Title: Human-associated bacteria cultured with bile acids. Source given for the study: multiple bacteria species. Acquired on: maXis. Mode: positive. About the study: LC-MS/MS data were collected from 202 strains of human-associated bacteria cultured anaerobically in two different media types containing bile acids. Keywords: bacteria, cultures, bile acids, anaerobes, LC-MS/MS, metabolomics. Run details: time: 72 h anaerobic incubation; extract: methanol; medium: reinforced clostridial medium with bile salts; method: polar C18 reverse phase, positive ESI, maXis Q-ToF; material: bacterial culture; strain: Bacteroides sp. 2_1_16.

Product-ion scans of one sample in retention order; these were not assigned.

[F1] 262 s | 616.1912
#Mass, int
614.182, 234
559.170, 210
558.170, 571
557.166, 988
556.766, 175
540.002, 1000
475.982, 213
413.981, 326
393.964, 281
310.936, 181

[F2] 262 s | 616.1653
#Mass, int
614.172, 383
559.166, 290
558.159, 186
557.165, 1000
540.008, 499
476.004, 151
415.969, 181
413.979, 186
354.937, 135
290.922, 195

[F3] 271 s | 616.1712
#Mass, int
616.176, 1000
614.169, 181
558.157, 184
557.166, 587
555.173, 68
540.011, 189
499.160, 90
477.991, 184
380.994, 80
333.948, 75

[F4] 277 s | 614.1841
#Mass, int
614.185, 165
558.162, 135
557.164, 1000
556.168, 78
499.168, 78
470.803, 110
460.824, 110
454.200, 97
413.068, 79
176.041, 76

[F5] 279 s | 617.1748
#Mass, int
617.182, 467
558.161, 224
558.022, 282
557.164, 516
540.005, 1000
477.991, 294
475.994, 200
455.992, 251
413.973, 264
393.966, 286

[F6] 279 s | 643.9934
#Mass, int
628.842, 950
589.579, 750
589.101, 900
562.023, 667
398.808, 717
370.786, 767
244.133, 1000
131.043, 617
129.100, 717
128.956, 700

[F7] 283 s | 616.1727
#Mass, int
616.178, 1000
614.179, 167
558.156, 176
558.011, 94
557.163, 851
540.008, 151
477.992, 130
475.991, 90
393.971, 118
266.070, 83

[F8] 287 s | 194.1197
#Mass, int
170.962, 71
149.082, 46
140.947, 47
136.047, 116
135.046, 1000
133.065, 45
108.050, 49
107.048, 385
99.067, 51
79.056, 50

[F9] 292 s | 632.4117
#Mass, int
483.265, 48
466.258, 60
465.252, 245
448.244, 48
447.241, 152
431.277, 143
374.280, 54
373.275, 229
356.266, 321
355.263, 1000

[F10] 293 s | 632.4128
#Mass, int
483.268, 77
466.254, 97
465.253, 237
447.243, 152
432.280, 58
431.274, 305
373.274, 228
356.269, 305
355.263, 1000
337.251, 53

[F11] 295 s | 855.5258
#Mass, int
855.524, 807
853.595, 99
483.264, 116
466.254, 320
465.250, 1000
453.281, 105
453.256, 92
448.252, 154
447.241, 287
355.265, 192

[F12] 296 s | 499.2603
#Mass, int
471.270, 147
455.262, 79
454.263, 310
453.259, 1000
447.749, 40
427.188, 71
409.186, 60
396.164, 43
337.250, 40
332.962, 48
